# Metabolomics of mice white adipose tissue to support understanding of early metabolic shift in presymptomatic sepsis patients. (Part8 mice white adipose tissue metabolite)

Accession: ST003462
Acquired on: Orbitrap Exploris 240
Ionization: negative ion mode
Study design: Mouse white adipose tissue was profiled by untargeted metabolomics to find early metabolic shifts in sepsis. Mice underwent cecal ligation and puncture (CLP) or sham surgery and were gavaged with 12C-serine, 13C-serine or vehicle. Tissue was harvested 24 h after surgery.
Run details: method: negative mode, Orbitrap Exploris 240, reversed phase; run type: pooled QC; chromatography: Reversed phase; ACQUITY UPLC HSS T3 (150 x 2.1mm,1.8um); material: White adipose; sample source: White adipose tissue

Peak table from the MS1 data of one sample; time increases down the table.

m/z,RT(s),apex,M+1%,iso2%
483.791,688,3.5e4,-,-
451.808,688,3.1e4,-,-
175.962,689,6.1e4,-,-
617.768,689,3.7e4,-,-
223.901,689,1.3e5,-,-
667.704,689,3.4e4,-,-
306.908,689,3.4e4,-,-
544.818,690,4.1e4,-,-
214.926,690,3.4e4,-,-
496.790,691,5.1e4,-,-
263.866,691,5.1e4,-,-
672.780,691,3.8e4,-,-
462.878,691,8.3e4,-,-
579.812,691,3.5e4,-,-
248.922,691,3.2e4,-,-
102.934,692,7.0e4,-,-
525.771,692,3.7e4,-,-
176.949,692,3.6e4,-,-
191.946,692,3.6e4,-,-
238.858,693,5.1e4,-,-
541.824,693,3.9e4,-,-
450.842,693,3.6e4,-,-
417.849,693,3.5e4,-,-
271.228,693,3.2e4,-,-
270.971,694,6.1e4,-,-
209.919,694,4.6e4,-,-
173.876,695,3.2e4,-,-
347.841,695,3.2e4,-,-
495.791,695,3.1e4,-,-
557.870,695,3.5e4,-,-
493.819,695,3.4e4,-,-
141.936,695,3.3e4,-,-
191.932,696,5.7e4,-,-
276.896,696,3.3e4,-,-
186.934,696,3.2e4,-,-
200.859,697,1.1e5,-,-
134.895,697,1.0e5,-,-
147.947,697,5.7e4,-,-
390.872,697,5.4e4,-,-
338.874,697,5.4e4,-,-
83.931,697,4.9e4,-,-
793.691,697,4.1e4,-,-
171.947,697,3.9e4,-,-
204.974,697,3.7e4,-,-
292.883,697,3.5e4,-,-
142.929,697,3.2e4,-,-
175.962,697,5.4e4,-,-
468.816,697,4.0e4,-,-
320.834,697,3.8e4,-,-
657.749,698,4.8e4,-,-
766.695,698,4.0e4,-,-
306.859,698,3.8e4,-,-
606.788,698,3.3e4,-,-
265.148,699,4.3e4,-,-
414.851,699,3.7e4,-,-
124.891,699,4.0e4,-,-
266.896,699,3.6e4,-,-
519.778,699,3.5e4,-,-
182.902,699,3.3e4,-,-
302.874,700,3.6e4,-,-
403.849,700,3.4e4,-,-
100.953,700,3.4e4,-,-
452.923,701,4.0e4,-,-
257.919,701,3.8e4,-,-
285.853,701,3.6e4,-,-
228.897,701,3.2e4,-,-
612.748,701,3.1e4,-,-
517.780,701,3.5e4,-,-
102.934,702,7.9e4,-,-
339.233,702,5.1e4,-,-
146.884,702,4.5e4,-,-
616.768,702,4.0e4,-,-
327.906,702,3.8e4,-,-
100.905,702,3.4e4,-,-
539.826,702,3.2e4,-,-
147.939,703,3.9e4,-,-
256.868,703,3.5e4,-,-
324.908,703,3.5e4,-,-
355.849,703,3.4e4,-,-
214.880,704,3.4e4,-,-
117.000,704,3.3e4,-,-
340.203,705,3.9e4,-,-
181.908,705,3.1e4,-,-
131.944,705,3.6e4,-,-
680.058,706,1.5e5,56,29
670.029,706,9.7e4,49,70
598.780,706,3.1e4,-,-
304.915,706,3.9e4,-,-
384.874,706,3.8e4,-,-
132.923,706,3.4e4,-,-
158.893,706,3.4e4,-,-
189.940,706,3.4e4,-,-
816.710,706,3.4e4,-,-
271.874,707,3.8e4,-,-
147.942,707,3.4e4,-,-
166.994,708,3.8e4,-,-
325.907,708,4.4e4,-,-
641.776,708,3.4e4,-,-
178.904,708,3.2e4,-,-
622.761,709,5.3e4,-,-
